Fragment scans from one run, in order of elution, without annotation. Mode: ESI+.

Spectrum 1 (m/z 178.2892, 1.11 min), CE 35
BIG PEAKS [>50%]	91.0539
MID-SIZE PEAKS [10-50%]	88.0214 58.0649 80.0225 127.0561

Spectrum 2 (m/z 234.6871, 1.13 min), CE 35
BIG PEAKS [>50%]	86.0961
SMALL PEAKS [<10%]	58.0649

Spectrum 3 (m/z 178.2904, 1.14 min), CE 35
BIG PEAKS [>50%]	91.0539
MID-SIZE PEAKS [10-50%]	58.0650 42.9552 54.9770

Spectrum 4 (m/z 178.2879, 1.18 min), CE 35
BIG PEAKS [>50%]	91.0539
MID-SIZE PEAKS [10-50%]	174.9795 41.0384 166.9444 122.0973 50.9320

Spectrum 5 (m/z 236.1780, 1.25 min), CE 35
BIG PEAKS [>50%]	86.0961 87.0994
SMALL PEAKS [<10%]	58.0649

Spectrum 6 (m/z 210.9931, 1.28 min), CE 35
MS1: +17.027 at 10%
BIG PEAKS [>50%]	81.0695 55.0541 43.0177 67.0541
MID-SIZE PEAKS [10-50%]	95.0853 57.0697 83.0671 62.9758 196.1396 57.0710 189.8437 129.9166 41.0385 69.0695

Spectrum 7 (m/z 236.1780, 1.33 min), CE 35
BIG PEAKS [>50%]	86.0961 87.0994
SMALL PEAKS [<10%]	58.0649

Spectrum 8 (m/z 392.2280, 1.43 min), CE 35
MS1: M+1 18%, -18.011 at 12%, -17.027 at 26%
BIG PEAKS [>50%]	99.0801

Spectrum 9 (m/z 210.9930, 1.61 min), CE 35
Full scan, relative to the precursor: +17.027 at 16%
BIG PEAKS [>50%]	55.0540 67.0539 81.0696 93.0696 43.0177 95.0852
MID-SIZE PEAKS [10-50%]	69.0696 170.1170 86.9451 57.0696 118.0876

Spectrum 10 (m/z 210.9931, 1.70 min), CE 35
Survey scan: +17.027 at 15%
BIG PEAKS [>50%]	55.0540 67.0539 81.0698 93.0696 95.0854 43.0177 170.1167
MID-SIZE PEAKS [10-50%]	83.0855 86.9451 208.8637 79.0541 121.9761 60.0831 154.9320

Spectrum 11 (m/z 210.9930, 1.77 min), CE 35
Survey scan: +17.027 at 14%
BIG PEAKS [>50%]	170.1173 67.0539 81.0695 93.0696 55.0540 43.0177 95.0852
MID-SIZE PEAKS [10-50%]	60.9787 91.0539 42.0337 41.0385 79.0537 60.0441

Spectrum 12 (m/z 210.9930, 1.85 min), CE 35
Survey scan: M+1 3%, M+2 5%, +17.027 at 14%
BIG PEAKS [>50%]	95.0851 43.0176 55.0540 67.0539 81.0696 93.0696
MID-SIZE PEAKS [10-50%]	69.0696 83.0851 109.1008 91.0542 105.0699 46.9268 57.0218 93.0077

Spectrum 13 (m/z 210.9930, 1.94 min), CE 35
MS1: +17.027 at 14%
BIG PEAKS [>50%]	81.0695 95.0852 67.0540 55.0540
MID-SIZE PEAKS [10-50%]	43.0177 83.0852 70.0649 82.0524 91.0540 170.1829 101.1192 97.1133 61.0508 131.0174

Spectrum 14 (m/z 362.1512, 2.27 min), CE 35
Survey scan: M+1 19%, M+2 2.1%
BIG PEAKS [>50%]	263.1082 178.2900 320.1671 262.1070 92.5379 177.4880 121.2720 85.7974

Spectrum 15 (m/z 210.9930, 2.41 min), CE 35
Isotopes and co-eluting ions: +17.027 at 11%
BIG PEAKS [>50%]	95.0852 67.0540 81.0697 43.0177 55.0541 69.0696
MID-SIZE PEAKS [10-50%]	81.0445 93.0697 79.0539 65.9854 105.0784 83.0853 145.1737

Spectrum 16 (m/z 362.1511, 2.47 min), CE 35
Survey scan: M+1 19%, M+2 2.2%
BIG PEAKS [>50%]	320.1668 263.1101 94.8605 83.9151

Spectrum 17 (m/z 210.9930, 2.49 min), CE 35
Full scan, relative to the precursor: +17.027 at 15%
BIG PEAKS [>50%]	95.0851 81.0695 67.0539 55.0540 43.0177
MID-SIZE PEAKS [10-50%]	91.0538 69.0695 41.0384 81.0443 79.0539 107.0853 93.0694 71.0487

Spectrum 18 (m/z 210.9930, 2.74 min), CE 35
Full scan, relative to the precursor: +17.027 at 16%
BIG PEAKS [>50%]	95.0851 81.0695 67.0540 43.0177 55.0541 81.0444
MID-SIZE PEAKS [10-50%]	91.0540 79.0539 83.0853 69.0696 55.0079 59.0602

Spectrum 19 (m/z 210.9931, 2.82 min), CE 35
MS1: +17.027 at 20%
BIG PEAKS [>50%]	81.0444 81.0696 55.0541 95.0852 43.0177 67.0540
MID-SIZE PEAKS [10-50%]	93.0696 109.0757 134.0297 69.0697 191.9011 169.1452 42.9924

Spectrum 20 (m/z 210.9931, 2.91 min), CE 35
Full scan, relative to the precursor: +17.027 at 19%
BIG PEAKS [>50%]	81.0443 55.0540 67.0540 43.0177
MID-SIZE PEAKS [10-50%]	95.0853 59.0488 83.0853 69.0697 68.0870 142.9684 136.8871 72.0462 89.1147

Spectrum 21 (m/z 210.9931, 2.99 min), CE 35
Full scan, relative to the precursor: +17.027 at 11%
BIG PEAKS [>50%]	67.0539 81.0696 43.0176 95.0852 55.0540 81.0444 199.8357 179.1885
MID-SIZE PEAKS [10-50%]	208.8154 166.9908

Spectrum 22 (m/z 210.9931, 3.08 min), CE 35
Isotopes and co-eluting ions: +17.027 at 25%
BIG PEAKS [>50%]	43.0177 81.0696 55.0540 69.0696
MID-SIZE PEAKS [10-50%]	71.0410 60.0341 83.9225 47.0745 45.9403 54.9959 43.9567

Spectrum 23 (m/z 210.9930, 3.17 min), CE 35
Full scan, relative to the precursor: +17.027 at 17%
BIG PEAKS [>50%]	55.0540 81.0696 95.0852 41.0384
MID-SIZE PEAKS [10-50%]	162.0523 119.9665 48.9134 51.0627

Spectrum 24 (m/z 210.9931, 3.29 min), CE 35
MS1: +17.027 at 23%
BIG PEAKS [>50%]	67.0540 95.0853 55.0541 43.0177 81.0695
MID-SIZE PEAKS [10-50%]	183.0797 57.0789 95.9476 85.9721

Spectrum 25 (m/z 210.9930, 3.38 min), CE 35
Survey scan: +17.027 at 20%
BIG PEAKS [>50%]	67.0540 95.0854 91.0541 55.0177 43.0177 81.0695 55.0540
MID-SIZE PEAKS [10-50%]	95.0246 69.0695 80.9397 54.9973

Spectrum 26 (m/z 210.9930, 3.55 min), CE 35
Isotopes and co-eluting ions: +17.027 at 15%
BIG PEAKS [>50%]	67.0539 81.0696 55.0540 95.0852
MID-SIZE PEAKS [10-50%]	43.0177 81.0445 79.0538 69.0696 95.0600 106.0696 85.9454 41.9340 99.0498 56.0492

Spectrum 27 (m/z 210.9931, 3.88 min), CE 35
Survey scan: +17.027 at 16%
BIG PEAKS [>50%]	67.0539 95.0850 55.0539 81.0696
MID-SIZE PEAKS [10-50%]	43.0177 59.0602 69.0697 93.0694 97.8708 70.0650 63.0698

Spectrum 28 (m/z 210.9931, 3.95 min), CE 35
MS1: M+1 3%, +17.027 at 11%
BIG PEAKS [>50%]	43.0177 81.0697 67.0539 95.0853 55.0541 69.0697 79.0539
MID-SIZE PEAKS [10-50%]	81.0443 151.1226 57.0696 161.1770 51.0113 205.1547 193.1336

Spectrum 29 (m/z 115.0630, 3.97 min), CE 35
BIG PEAKS [>50%]	44.0493 45.0526
MID-SIZE PEAKS [10-50%]	45.0463
SMALL PEAKS [<10%]	43.0289 115.0628 44.0260

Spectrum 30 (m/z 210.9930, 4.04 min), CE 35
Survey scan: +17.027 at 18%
BIG PEAKS [>50%]	67.0540 55.0541 95.0853
MID-SIZE PEAKS [10-50%]	43.0177 81.0695 57.0700 105.0695 193.1326 95.0599 42.0667

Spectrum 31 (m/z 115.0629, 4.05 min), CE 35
BIG PEAKS [>50%]	44.0493 45.0526
MID-SIZE PEAKS [10-50%]	45.0463
SMALL PEAKS [<10%]	43.0289 115.0628

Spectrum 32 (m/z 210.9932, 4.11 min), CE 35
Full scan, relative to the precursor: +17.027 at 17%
BIG PEAKS [>50%]	67.0540 43.0176 95.0851 81.0696 55.0540
MID-SIZE PEAKS [10-50%]	152.1257 151.1232 49.0293 124.0991 54.9291 146.8125

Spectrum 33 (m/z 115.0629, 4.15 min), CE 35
BIG PEAKS [>50%]	44.0493 45.0526
MID-SIZE PEAKS [10-50%]	45.0463
SMALL PEAKS [<10%]	43.0289 115.0628

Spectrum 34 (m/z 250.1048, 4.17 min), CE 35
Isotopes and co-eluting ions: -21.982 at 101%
BIG PEAKS [>50%]	114.0657
MID-SIZE PEAKS [10-50%]	44.0493

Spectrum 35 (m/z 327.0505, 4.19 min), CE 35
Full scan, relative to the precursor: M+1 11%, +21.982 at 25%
BIG PEAKS [>50%]	114.0658
SMALL PEAKS [<10%]	89.0594

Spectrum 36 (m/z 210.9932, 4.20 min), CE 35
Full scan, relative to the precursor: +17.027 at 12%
BIG PEAKS [>50%]	67.0540 43.0178 55.0540 81.0697 109.9885 151.1230
MID-SIZE PEAKS [10-50%]	95.0599 69.0697 83.0029 192.1292 170.1368

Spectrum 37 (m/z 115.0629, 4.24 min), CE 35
BIG PEAKS [>50%]	44.0493 45.0526
MID-SIZE PEAKS [10-50%]	45.0463
SMALL PEAKS [<10%]	115.0628 43.0289

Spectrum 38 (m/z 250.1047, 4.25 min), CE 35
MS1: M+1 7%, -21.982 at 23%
BIG PEAKS [>50%]	114.0658
MID-SIZE PEAKS [10-50%]	44.0493

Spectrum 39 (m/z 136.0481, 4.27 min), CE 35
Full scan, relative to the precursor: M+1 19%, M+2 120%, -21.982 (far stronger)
BIG PEAKS [>50%]	91.0540 95.0600 96.8604 51.0764 45.0257 99.9220 53.9519 117.9660 136.0481

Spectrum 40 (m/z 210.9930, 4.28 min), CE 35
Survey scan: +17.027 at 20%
BIG PEAKS [>50%]	55.0541 67.0539 81.0697 95.0854 43.0178 69.0698 57.0696 51.0469
MID-SIZE PEAKS [10-50%]	193.1338 131.0453 77.0707 63.0313 58.9992

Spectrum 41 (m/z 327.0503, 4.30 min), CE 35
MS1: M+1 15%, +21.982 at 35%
BIG PEAKS [>50%]	114.0657

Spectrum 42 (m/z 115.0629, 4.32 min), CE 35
BIG PEAKS [>50%]	44.0493 45.0526
MID-SIZE PEAKS [10-50%]	45.0463
SMALL PEAKS [<10%]	43.0289 115.0630 44.0260

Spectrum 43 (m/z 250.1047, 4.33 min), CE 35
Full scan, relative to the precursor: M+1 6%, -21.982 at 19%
BIG PEAKS [>50%]	114.0658
MID-SIZE PEAKS [10-50%]	44.0493

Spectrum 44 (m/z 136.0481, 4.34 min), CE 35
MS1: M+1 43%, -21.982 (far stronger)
BIG PEAKS [>50%]	64.4914 110.7590 61.2092 84.6799 105.6454 132.8647

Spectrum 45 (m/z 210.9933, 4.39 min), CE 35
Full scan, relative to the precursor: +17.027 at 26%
BIG PEAKS [>50%]	67.0539 81.0695 43.0178 103.9921 55.0540 59.0602 108.9247 205.9511 53.9140 92.9838 59.9199 104.9725

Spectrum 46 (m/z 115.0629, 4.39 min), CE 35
BIG PEAKS [>50%]	44.0493 45.0526
MID-SIZE PEAKS [10-50%]	115.0629 45.0463
SMALL PEAKS [<10%]	43.0289 48.0134

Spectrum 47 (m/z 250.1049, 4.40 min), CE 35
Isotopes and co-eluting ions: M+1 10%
BIG PEAKS [>50%]	114.0658
MID-SIZE PEAKS [10-50%]	44.0493

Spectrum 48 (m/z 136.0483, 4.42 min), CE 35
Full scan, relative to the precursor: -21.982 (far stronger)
BIG PEAKS [>50%]	132.1686 57.9191 52.9985 92.0393

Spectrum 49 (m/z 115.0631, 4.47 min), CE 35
BIG PEAKS [>50%]	44.0493 45.0526
MID-SIZE PEAKS [10-50%]	45.0463
SMALL PEAKS [<10%]	115.0629 43.0289

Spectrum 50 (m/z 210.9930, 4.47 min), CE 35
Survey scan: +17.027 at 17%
BIG PEAKS [>50%]	95.0851 55.0541 67.0539 81.0696 43.0177
MID-SIZE PEAKS [10-50%]	69.0697 95.0600 121.0314 192.9868 188.9633 81.0440 55.0176 132.9428 178.8578

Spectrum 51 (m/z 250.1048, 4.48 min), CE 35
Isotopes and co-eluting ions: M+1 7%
BIG PEAKS [>50%]	114.0658
MID-SIZE PEAKS [10-50%]	44.0493

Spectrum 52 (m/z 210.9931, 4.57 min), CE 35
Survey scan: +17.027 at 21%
BIG PEAKS [>50%]	95.0850 55.0541 81.0696 67.0540 43.0176 69.0697
MID-SIZE PEAKS [10-50%]	93.0694 79.0539 64.9749 198.9831 106.0250 169.8228 155.0188 61.8925

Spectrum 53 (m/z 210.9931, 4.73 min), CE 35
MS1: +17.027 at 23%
BIG PEAKS [>50%]	67.0539 81.0695 55.0540 43.0177
MID-SIZE PEAKS [10-50%]	95.0851 109.1005 93.0696 91.0539 119.0844 57.0699 121.9616 95.0490

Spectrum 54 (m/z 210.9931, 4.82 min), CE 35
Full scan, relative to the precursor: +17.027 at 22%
BIG PEAKS [>50%]	95.0852 55.0541 81.0695 67.0540 43.0177
MID-SIZE PEAKS [10-50%]	93.0696 159.9901 69.0696 107.0852 67.9692 146.0536 41.0384

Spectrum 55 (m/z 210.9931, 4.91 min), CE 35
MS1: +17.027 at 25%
BIG PEAKS [>50%]	55.0539 67.0540 95.0853 81.0696 81.0445 193.1332 93.0696
MID-SIZE PEAKS [10-50%]	43.0177 95.0602 57.0697 125.0145 85.9177 85.9453

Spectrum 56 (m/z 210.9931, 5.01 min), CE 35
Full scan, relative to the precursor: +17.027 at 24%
BIG PEAKS [>50%]	67.0541 43.0177 55.0541 81.0695 95.0852 59.0601 69.0698 81.0442
MID-SIZE PEAKS [10-50%]	114.0353

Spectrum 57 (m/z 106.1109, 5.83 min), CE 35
BIG PEAKS [>50%]	106.1108 60.0805
MID-SIZE PEAKS [10-50%]	47.0375 44.9300 78.0440 75.0906

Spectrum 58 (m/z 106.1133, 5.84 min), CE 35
BIG PEAKS [>50%]	60.0806 58.0278
MID-SIZE PEAKS [10-50%]	92.0100 49.0280

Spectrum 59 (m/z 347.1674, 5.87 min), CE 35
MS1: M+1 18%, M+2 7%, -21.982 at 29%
BIG PEAKS [>50%]	347.1668
MID-SIZE PEAKS [10-50%]	59.0602 128.0639
SMALL PEAKS [<10%]	92.0331

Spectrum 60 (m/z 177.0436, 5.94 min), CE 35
BIG PEAKS [>50%]	134.0959 45.0333
MID-SIZE PEAKS [10-50%]	169.1477 169.1356 170.1298

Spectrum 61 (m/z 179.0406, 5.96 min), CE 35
BIG PEAKS [>50%]	73.0282 120.0805 104.1314 40.0091

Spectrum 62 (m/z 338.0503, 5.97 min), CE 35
BIG PEAKS [>50%]	253.1040 149.6107 149.6236 149.5998 149.6345 73.5487 323.5423 71.6091
MID-SIZE PEAKS [10-50%]	53.0431

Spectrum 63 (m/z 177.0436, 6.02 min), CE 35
BIG PEAKS [>50%]	45.0333 61.9325 134.0960 57.9493 159.0129 154.0108 127.0763

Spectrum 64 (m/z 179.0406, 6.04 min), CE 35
BIG PEAKS [>50%]	73.0283 43.1437 168.5872 127.2116 62.0387 112.0400 94.5851 44.1394 98.4581 113.6524
MID-SIZE PEAKS [10-50%]	44.3618 51.3998 54.4575

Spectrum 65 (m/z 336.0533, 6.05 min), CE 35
BIG PEAKS [>50%]	89.0592 71.0367 121.0343 277.0693

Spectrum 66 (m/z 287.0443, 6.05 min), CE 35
BIG PEAKS [>50%]	82.9632 245.0547 247.8462 126.0398

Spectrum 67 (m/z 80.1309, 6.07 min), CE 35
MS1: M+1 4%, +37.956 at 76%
BIG PEAKS [>50%]	62.0979 80.1306 62.0884
MID-SIZE PEAKS [10-50%]	44.0462 60.0744 64.4628 77.3615 52.2139

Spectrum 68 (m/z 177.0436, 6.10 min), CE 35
BIG PEAKS [>50%]	143.1286 111.0942 79.0389 111.0006

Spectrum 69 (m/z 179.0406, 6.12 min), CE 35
BIG PEAKS [>50%]	73.0282 120.0804 52.0134 42.0411

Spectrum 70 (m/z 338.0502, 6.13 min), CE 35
BIG PEAKS [>50%]	67.0541 253.1033 81.0696 55.0541 260.7077 95.0853 209.1239 71.0368 102.9486 52.9185 221.0781 69.0697
MID-SIZE PEAKS [10-50%]	145.9158 105.9153

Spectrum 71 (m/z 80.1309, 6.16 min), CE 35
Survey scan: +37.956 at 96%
BIG PEAKS [>50%]	62.0884
MID-SIZE PEAKS [10-50%]	44.0462 60.0743 48.0745

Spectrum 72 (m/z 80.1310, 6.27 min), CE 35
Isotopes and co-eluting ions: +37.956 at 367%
BIG PEAKS [>50%]	62.0884
MID-SIZE PEAKS [10-50%]	44.0462 60.0744 72.9823

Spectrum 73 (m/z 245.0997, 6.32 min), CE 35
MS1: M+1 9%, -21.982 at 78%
BIG PEAKS [>50%]	245.0989 125.0341
MID-SIZE PEAKS [10-50%]	100.0391 84.0444 82.0283 55.0176 48.9941 84.9799 60.0136

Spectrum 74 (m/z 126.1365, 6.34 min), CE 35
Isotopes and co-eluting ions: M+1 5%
BIG PEAKS [>50%]	69.0332 62.0884 81.0445 41.0384 61.0917
MID-SIZE PEAKS [10-50%]	70.0477 109.0758 80.0174 96.1314 110.0796 93.0673 67.9851 53.0384 51.0515

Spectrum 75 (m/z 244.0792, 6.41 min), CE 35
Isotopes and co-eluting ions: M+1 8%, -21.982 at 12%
BIG PEAKS [>50%]	244.0791
MID-SIZE PEAKS [10-50%]	55.0870 107.0848 131.9789 55.0540 134.9173 51.0671

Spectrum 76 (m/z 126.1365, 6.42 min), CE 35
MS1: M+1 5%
BIG PEAKS [>50%]	62.0885 69.0332 41.0385 81.0445
MID-SIZE PEAKS [10-50%]	61.0917 80.0490

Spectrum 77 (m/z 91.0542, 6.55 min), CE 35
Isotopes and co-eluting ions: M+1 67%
BIG PEAKS [>50%]	91.0539 65.0383
SMALL PEAKS [<10%]	50.0150 64.0004 58.8909

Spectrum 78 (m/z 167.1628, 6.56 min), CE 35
BIG PEAKS [>50%]	121.0837
MID-SIZE PEAKS [10-50%]	104.0572
SMALL PEAKS [<10%]	94.0729 79.0539 92.0572 42.0336 108.0521

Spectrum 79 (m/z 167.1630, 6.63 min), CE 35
BIG PEAKS [>50%]	121.0837
MID-SIZE PEAKS [10-50%]	104.0572 42.0337
SMALL PEAKS [<10%]	121.1571 167.1625 94.0729 79.0539 92.0573 65.0865 108.0520 61.0916

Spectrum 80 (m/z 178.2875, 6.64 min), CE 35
BIG PEAKS [>50%]	178.2877 122.6582 61.9757 115.8275 42.7761 84.7742 96.4798 81.4684 45.3758 80.2063 47.4769 69.8467 48.3240

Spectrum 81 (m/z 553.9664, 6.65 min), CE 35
BIG PEAKS [>50%]	472.3394 130.1059 76.9115 179.0327

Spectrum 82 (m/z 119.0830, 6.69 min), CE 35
BIG PEAKS [>50%]	59.0682 58.0649 60.0761
MID-SIZE PEAKS [10-50%]	59.0727

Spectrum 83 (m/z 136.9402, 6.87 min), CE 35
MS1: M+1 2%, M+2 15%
BIG PEAKS [>50%]	49.0870 70.9368 50.7256 54.9673 59.4555 132.5742 69.7112

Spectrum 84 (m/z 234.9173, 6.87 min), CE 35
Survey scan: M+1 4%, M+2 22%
BIG PEAKS [>50%]	86.0961 136.9398
SMALL PEAKS [<10%]	58.0649

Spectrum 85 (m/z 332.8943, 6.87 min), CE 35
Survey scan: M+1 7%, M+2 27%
BIG PEAKS [>50%]	136.9398

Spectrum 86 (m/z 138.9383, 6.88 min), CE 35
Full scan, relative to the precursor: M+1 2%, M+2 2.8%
BIG PEAKS [>50%]	40.9611

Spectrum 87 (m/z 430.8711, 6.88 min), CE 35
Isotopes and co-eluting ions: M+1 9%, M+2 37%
BIG PEAKS [>50%]	136.9399
MID-SIZE PEAKS [10-50%]	234.9172

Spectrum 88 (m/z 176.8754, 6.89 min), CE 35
BIG PEAKS [>50%]	176.8749
MID-SIZE PEAKS [10-50%]	149.6305 149.6088 149.6190 45.0333 149.5951 149.6430
SMALL PEAKS [<10%]	55.1106 151.3956 43.6581 66.1927 103.2822 63.7146 88.5316

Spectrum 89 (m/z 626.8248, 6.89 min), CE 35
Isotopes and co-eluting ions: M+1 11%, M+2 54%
BIG PEAKS [>50%]	136.9401 234.9172
MID-SIZE PEAKS [10-50%]	332.8940

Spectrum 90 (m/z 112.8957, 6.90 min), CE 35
BIG PEAKS [>50%]	112.8953
MID-SIZE PEAKS [10-50%]	96.0553 70.0648 69.0445 69.0333 44.0493 42.0337 103.8957

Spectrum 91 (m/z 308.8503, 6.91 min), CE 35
BIG PEAKS [>50%]	112.8953
SMALL PEAKS [<10%]	136.9398

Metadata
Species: Homo sapiens
Acquired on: Thermo Orbitrap Fusion Lumos Tribrid
Sample: material: bone marrow serum; treatment: CD19 CAR T cell therapy; time: day 28 after CAR T infusion; clinical group: leukemia, long-term responder to CD19 CAR T therapy; method: HILIC positive; sample source: Bone marrow serum
Study: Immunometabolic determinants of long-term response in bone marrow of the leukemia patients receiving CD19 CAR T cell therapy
